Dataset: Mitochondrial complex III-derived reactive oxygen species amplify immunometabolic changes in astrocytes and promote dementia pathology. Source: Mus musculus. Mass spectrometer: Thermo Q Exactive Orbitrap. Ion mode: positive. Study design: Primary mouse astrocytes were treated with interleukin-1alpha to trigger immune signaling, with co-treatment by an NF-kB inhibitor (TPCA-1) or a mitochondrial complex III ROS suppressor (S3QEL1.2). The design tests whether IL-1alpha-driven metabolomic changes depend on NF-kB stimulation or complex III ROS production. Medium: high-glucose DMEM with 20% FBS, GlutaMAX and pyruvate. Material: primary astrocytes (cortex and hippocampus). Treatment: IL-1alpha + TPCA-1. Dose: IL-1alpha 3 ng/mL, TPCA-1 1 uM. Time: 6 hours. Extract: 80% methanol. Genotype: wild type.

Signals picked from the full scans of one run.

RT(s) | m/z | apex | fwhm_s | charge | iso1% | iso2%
707 | 133.097 | 3.1e4 | 20 | - | - | -
708 | 204.134 | 3.5e5 | 18 | - | - | -
708 | 227.064 | 2.5e5 | 12 | - | - | -
708 | 336.077 | 2.2e5 | 10 | 1 | 19 | -
708 | 142.050 | 1.3e5 | 18 | - | - | -
708 | 319.016 | 9.8e4 | 12 | - | - | -
708 | 113.000 | 9.0e4 | 11 | - | - | -
708 | 172.116 | 5.6e4 | 45 | - | - | -
708 | 527.157 | 5.2e4 | 21 | - | - | -
708 | 208.019 | 4.9e4 | 12 | - | - | -
708 | 375.011 | 3.9e4 | 5 | - | - | -
708 | 207.124 | 3.3e4 | 10 | - | - | -
708 | 117.102 | 3.2e4 | 13 | - | - | -
710 | 177.062 | 4.1e5 | 15 | - | - | -
710 | 103.086 | 3.6e5 | 71 | - | - | -
710 | 188.055 | 1.9e5 | 12 | - | - | -
710 | 215.017 | 1.7e5 | 15 | - | - | -
710 | 268.092 | 7.2e4 | 9 | - | - | -
710 | 571.079 | 6.8e4 | 10 | - | - | -
710 | 134.056 | 6.5e4 | 13 | - | - | -
710 | 206.653 | 5.2e4 | 26 | - | - | -
710 | 218.124 | 4.7e4 | 12 | - | - | -
710 | 350.093 | 4.5e4 | 11 | - | - | -
710 | 353.029 | 4.2e4 | 6 | - | - | -
710 | 206.027 | 4.2e4 | 27 | - | - | -
710 | 140.107 | 3.4e4 | 17 | - | - | -
711 | 226.082 | 1.9e5 | 13 | - | - | -
711 | 438.100 | 9.9e4 | 10 | - | - | -
711 | 161.079 | 9.5e4 | 39 | - | - | -
711 | 139.011 | 5.2e4 | 12 | - | - | -
711 | 154.026 | 3.9e4 | 10 | - | - | -
711 | 167.055 | 3.5e4 | 34 | - | - | -
712 | 190.107 | 2.9e5 | 76 | - | - | -
712 | 416.071 | 2.7e5 | 10 | - | - | -
712 | 384.114 | 2.7e5 | 12 | 1 | 18 | -
712 | 292.102 | 1.9e5 | 13 | - | - | -
712 | 438.053 | 1.3e5 | 9 | - | - | -
712 | 366.087 | 9.0e4 | 10 | - | - | -
712 | 477.084 | 5.6e4 | 7 | - | - | -
712 | 241.985 | 5.3e4 | 11 | - | - | -
712 | 301.016 | 4.5e4 | 13 | - | - | -
712 | 460.035 | 4.1e4 | 5 | - | - | -
712 | 205.137 | 3.8e4 | 15 | - | - | -
712 | 119.083 | 3.6e4 | 39 | - | - | -
712 | 351.187 | 3.6e4 | 7 | - | - | -
712 | 227.069 | 3.4e4 | 16 | - | - | -
712 | 178.122 | 3.2e4 | 10 | - | - | -
712 | 168.123 | 3.1e4 | 10 | - | - | -
713 | 146.045 | 2.1e5 | 12 | - | - | -
713 | 118.050 | 1.9e5 | 13 | - | - | -
713 | 178.071 | 1.4e5 | 18 | - | - | -
713 | 190.118 | 1.1e5 | 12 | - | - | -
713 | 100.039 | 1.0e5 | 17 | - | - | -
713 | 319.160 | 7.7e4 | 12 | - | - | -
713 | 156.070 | 6.6e4 | 27 | - | - | -
713 | 118.082 | 6.1e4 | 46 | - | - | -
713 | 202.071 | 5.3e4 | 16 | - | - | -
713 | 443.082 | 4.7e4 | 10 | - | - | -
713 | 332.094 | 4.6e4 | 11 | - | - | -
713 | 191.139 | 4.4e4 | 15 | - | - | -
713 | 190.082 | 3.8e4 | 9 | - | - | -
713 | 231.123 | 3.1e4 | 10 | - | - | -
713 | 348.070 | 3.1e4 | 10 | - | - | -
714 | 263.061 | 4.2e5 | 15 | 1 | 13 | -
714 | 233.149 | 4.2e5 | 12 | - | - | -
714 | 250.051 | 1.3e5 | 17 | - | - | -
714 | 261.120 | 1.1e5 | 15 | - | - | -
714 | 306.058 | 4.8e4 | 10 | - | - | -
714 | 296.153 | 4.2e4 | 31 | - | - | -
714 | 147.070 | 3.9e4 | 28 | - | - | -
714 | 161.992 | 3.5e4 | 9 | - | - | -
714 | 557.089 | 3.1e4 | 6 | - | - | -
716 | 105.042 | 3.8e5 | 20 | - | - | -
716 | 244.079 | 3.5e5 | 11 | - | - | -
716 | 262.103 | 2.3e5 | 25 | - | - | -
716 | 220.003 | 1.6e5 | 13 | - | - | -
716 | 290.084 | 8.9e4 | 15 | - | - | -
716 | 467.126 | 7.7e4 | 11 | - | - | -
716 | 290.145 | 7.1e4 | 10 | - | - | -
716 | 391.101 | 6.8e4 | 11 | - | - | -
716 | 284.085 | 5.9e4 | 7 | - | - | -
716 | 449.109 | 4.9e4 | 7 | - | - | -
716 | 281.029 | 4.9e4 | 10 | - | - | -
716 | 198.097 | 4.7e4 | 18 | - | - | -
716 | 383.115 | 4.2e4 | 7 | - | - | -
717 | 195.003 | 3.4e5 | 10 | - | - | -
717 | 72.081 | 3.2e5 | 51 | - | - | -
717 | 260.052 | 2.9e5 | 11 | - | - | -
717 | 205.035 | 2.7e5 | 13 | - | - | -
717 | 219.134 | 2.4e5 | 12 | - | - | -
717 | 247.140 | 1.9e5 | 11 | - | - | -
717 | 344.058 | 1.8e5 | 10 | 1 | 19 | -
717 | 305.027 | 1.7e5 | 11 | - | - | -
717 | 336.021 | 1.6e5 | 9 | - | - | -
717 | 424.064 | 1.2e5 | 7 | - | - | -
717 | 302.063 | 1.1e5 | 17 | - | - | -
717 | 304.087 | 1.0e5 | 15 | - | - | -
717 | 150.058 | 8.6e4 | 28 | - | - | -
717 | 299.121 | 8.4e4 | 12 | - | - | -
717 | 343.011 | 7.5e4 | 9 | - | - | -
717 | 265.043 | 6.8e4 | 12 | - | - | -
717 | 353.113 | 6.7e4 | 9 | - | - | -
717 | 118.083 | 5.8e4 | 38 | - | - | -
717 | 322.025 | 5.7e4 | 7 | - | - | -
717 | 156.071 | 5.5e4 | 26 | - | - | -
717 | 184.066 | 5.5e4 | 28 | - | - | -
717 | 280.043 | 5.4e4 | 11 | - | - | -
717 | 120.966 | 5.4e4 | 10 | - | - | -
717 | 216.066 | 5.2e4 | 12 | - | - | -
717 | 393.297 | 4.9e4 | 20 | - | - | -
717 | 289.161 | 4.9e4 | 11 | - | - | -
717 | 455.058 | 4.6e4 | 6 | - | - | -
717 | 90.111 | 4.4e4 | 10 | - | - | -
717 | 261.155 | 4.1e4 | 7 | - | - | -
717 | 344.007 | 4.0e4 | 5 | - | - | -
717 | 342.043 | 4.0e4 | 11 | - | - | -
717 | 401.071 | 3.9e4 | 9 | - | - | -
717 | 191.110 | 3.5e4 | 10 | - | - | -
717 | 169.097 | 3.2e4 | 13 | - | - | -
718 | 175.119 | 3.3e5 | 46 | - | - | -
718 | 140.011 | 2.4e5 | 12 | - | - | -
718 | 314.039 | 2.1e5 | 9 | - | - | -
718 | 98.984 | 1.3e5 | 12 | - | - | -
718 | 207.078 | 1.1e5 | 44 | - | - | -
718 | 185.990 | 1.0e5 | 13 | - | - | -
718 | 375.053 | 9.6e4 | 10 | - | - | -
718 | 314.095 | 9.5e4 | 9 | - | - | -
718 | 216.984 | 9.5e4 | 12 | - | - | -
718 | 265.058 | 7.6e4 | 15 | - | - | -
718 | 325.092 | 6.7e4 | 12 | - | - | -
718 | 284.053 | 6.2e4 | 17 | - | - | -
718 | 282.034 | 6.0e4 | 9 | - | - | -
718 | 377.035 | 5.5e4 | 10 | - | - | -
718 | 327.008 | 5.4e4 | 23 | - | - | -
718 | 358.003 | 5.2e4 | 7 | - | - | -
718 | 152.082 | 4.9e4 | 45 | - | - | -
718 | 259.128 | 4.5e4 | 7 | - | - | -
718 | 272.980 | 4.0e4 | 9 | - | - | -
718 | 179.982 | 4.0e4 | 9 | - | - | -
718 | 250.998 | 3.9e4 | 7 | - | - | -
718 | 477.041 | 3.4e4 | 5 | - | - | -
719 | 268.102 | 3.8e5 | 16 | 1 | 13 | -
719 | 176.066 | 2.3e5 | 11 | - | - | -
719 | 198.087 | 2.2e5 | 11 | - | - | -
719 | 187.071 | 1.2e5 | 11 | - | - | -
719 | 220.081 | 7.2e4 | 21 | - | - | -
719 | 257.074 | 7.2e4 | 9 | - | - | -
719 | 190.047 | 6.4e4 | 10 | - | - | -
719 | 224.066 | 5.5e4 | 7 | - | - | -
719 | 289.079 | 5.3e4 | 10 | - | - | -
719 | 335.134 | 4.1e4 | 7 | - | - | -
719 | 247.092 | 3.9e4 | 11 | - | - | -
719 | 442.035 | 3.7e4 | 9 | - | - | -
721 | 245.056 | 8.8e4 | 12 | - | - | -
721 | 198.037 | 7.6e4 | 9 | - | - | -
721 | 569.055 | 5.8e4 | 11 | - | - | -
721 | 308.109 | 4.8e4 | 15 | - | - | -
721 | 411.160 | 3.6e4 | 5 | - | - | -
722 | 191.066 | 3.3e5 | 13 | - | - | -
722 | 206.152 | 2.8e5 | 21 | - | - | -
722 | 406.038 | 1.1e5 | 9 | - | - | -
722 | 494.080 | 7.4e4 | 7 | - | - | -
722 | 618.271 | 4.3e4 | 11 | - | - | -
722 | 129.102 | 3.3e4 | 38 | - | - | -
723 | 375.043 | 2.0e5 | 10 | - | - | -
723 | 492.125 | 1.3e5 | 11 | - | - | -
723 | 414.075 | 1.2e5 | 10 | - | - | -
723 | 384.056 | 9.0e4 | 9 | - | - | -
723 | 267.097 | 7.1e4 | 15 | - | - | -
723 | 413.028 | 5.7e4 | 7 | - | - | -
723 | 217.082 | 5.6e4 | 11 | - | - | -
723 | 759.635 | 4.1e4 | 50 | - | - | -
724 | 564.097 | 2.6e5 | 9 | - | - | -
724 | 255.064 | 5.0e4 | 14 | - | - | -
724 | 586.080 | 5.0e4 | 7 | - | - | -
724 | 312.001 | 4.9e4 | 11 | - | - | -
724 | 758.567 | 4.4e4 | 17 | - | - | -
724 | 270.148 | 3.9e4 | 27 | - | - | -
725 | 395.108 | 1.6e5 | 10 | - | - | -
725 | 249.999 | 1.0e5 | 12 | - | - | -
725 | 434.110 | 1.0e5 | 9 | - | - | -
725 | 775.132 | 9.4e4 | 7 | - | - | -
725 | 207.081 | 6.5e4 | 36 | - | - | -
725 | 446.128 | 5.9e4 | 9 | - | - | -
725 | 227.060 | 5.8e4 | 18 | - | - | -
725 | 340.027 | 5.7e4 | 16 | - | - | -
725 | 468.182 | 4.4e4 | 14 | - | - | -
725 | 134.027 | 4.4e4 | 11 | - | - | -
725 | 300.143 | 4.2e4 | 9 | - | - | -
725 | 661.054 | 4.2e4 | 11 | - | - | -
725 | 122.995 | 3.9e4 | 10 | - | - | -
725 | 307.083 | 3.8e4 | 16 | - | - | -
725 | 836.613 | 3.6e4 | 15 | - | - | -
725 | 263.054 | 3.5e4 | 10 | - | - | -
725 | 160.097 | 3.4e4 | 36 | - | - | -
727 | 290.020 | 3.4e5 | 12 | - | - | -
727 | 213.040 | 3.3e5 | 11 | - | - | -
727 | 639.071 | 2.2e5 | 11 | 1 | 23 | -
727 | 519.126 | 2.2e5 | 12 | - | - | -
727 | 656.097 | 2.0e5 | 7 | - | - | -
